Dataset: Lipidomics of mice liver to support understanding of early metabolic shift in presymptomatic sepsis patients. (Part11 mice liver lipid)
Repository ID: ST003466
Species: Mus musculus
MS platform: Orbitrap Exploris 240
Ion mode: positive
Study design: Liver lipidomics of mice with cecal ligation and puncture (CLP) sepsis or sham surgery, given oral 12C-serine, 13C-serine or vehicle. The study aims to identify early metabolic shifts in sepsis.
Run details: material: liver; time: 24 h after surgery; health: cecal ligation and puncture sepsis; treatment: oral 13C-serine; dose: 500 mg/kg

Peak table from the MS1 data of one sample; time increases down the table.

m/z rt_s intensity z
293.248 78 1.8e5 -
227.128 78 1.7e5 -
398.327 78 1.5e5 -
400.342 79 9.6e5 1
298.347 79 1.3e5 -
524.361 79 5.0e5 -
580.360 79 3.3e5 1
644.494 79 1.8e5 1
331.225 79 1.5e5 -
363.311 79 1.4e5 -
505.268 79 1.2e5 -
534.296 80 6.9e5 -
606.295 80 6.9e5 1
442.368 80 5.3e5 1
357.240 80 4.8e5 -
515.313 80 4.7e5 2
285.221 80 4.2e5 -
1016.633 80 3.0e5 -
544.339 80 2.8e5 -
614.484 80 2.3e5 -
600.468 80 2.2e5 1
648.278 80 2.2e5 -
228.105 80 1.9e5 -
432.280 80 1.4e5 -
580.292 81 8.7e5 1
317.247 81 6.8e5 1
302.305 81 5.0e5 1
650.264 81 4.8e5 1
478.330 81 3.8e5 -
380.316 81 2.4e5 -
616.287 81 2.1e5 -
710.249 81 2.0e5 -
602.274 81 1.9e5 -
594.377 81 1.8e5 -
716.267 81 1.8e5 -
371.240 81 1.6e5 -
632.254 81 1.5e5 -
538.309 81 1.4e5 -
566.304 81 1.4e5 -
245.100 81 1.3e5 -
650.439 81 1.3e5 -
702.214 81 1.2e5 1
521.329 81 1.2e5 -
570.264 81 1.4e5 -
674.439 81 1.2e5 -
556.442 82 3.0e5 -
309.243 82 1.9e5 -
526.431 83 2.5e5 -
449.079 83 1.4e5 -
270.316 83 4.2e5 -
219.174 83 2.5e5 -
402.358 83 1.6e5 -
658.510 83 1.3e5 -
476.275 84 4.1e5 -
512.416 84 3.7e5 -
304.300 84 2.1e5 -
622.198 84 1.8e5 -
560.227 84 1.4e5 -
452.395 84 1.3e5 -
300.061 85 1.0e6 -
342.337 85 9.9e5 1
225.061 85 9.4e5 -
494.173 85 7.8e5 1
467.125 85 7.5e5 1
528.392 85 5.7e5 -
248.059 85 3.8e5 -
282.051 85 3.6e5 -
449.115 85 3.4e5 -
227.022 85 3.4e5 -
436.283 85 3.1e5 -
462.147 85 2.6e5 -
548.371 85 2.2e5 1
538.245 85 2.0e5 -
227.448 85 1.7e5 -
606.308 85 1.6e5 -
361.366 85 1.6e5 -
646.474 85 1.4e5 -
474.833 85 1.3e5 -
548.301 85 9.6e5 1
256.300 85 8.1e5 1
301.058 85 6.9e5 -
429.089 85 6.8e5 1
576.332 85 4.9e5 1
203.086 85 3.5e5 -
207.033 85 2.6e5 -
552.196 85 2.6e5 1
482.405 85 2.5e5 1
283.048 85 1.8e5 -
595.375 85 1.4e5 -
322.078 85 1.3e5 -
227.040 85 1.3e5 -
283.031 85 1.2e5 -
716.438 85 1.2e5 -
560.386 86 5.8e5 1
468.390 86 4.0e5 -
590.348 86 2.2e5 -
636.424 86 1.9e5 -
255.944 86 1.5e5 -
804.490 86 1.3e5 -
399.311 86 3.1e5 -
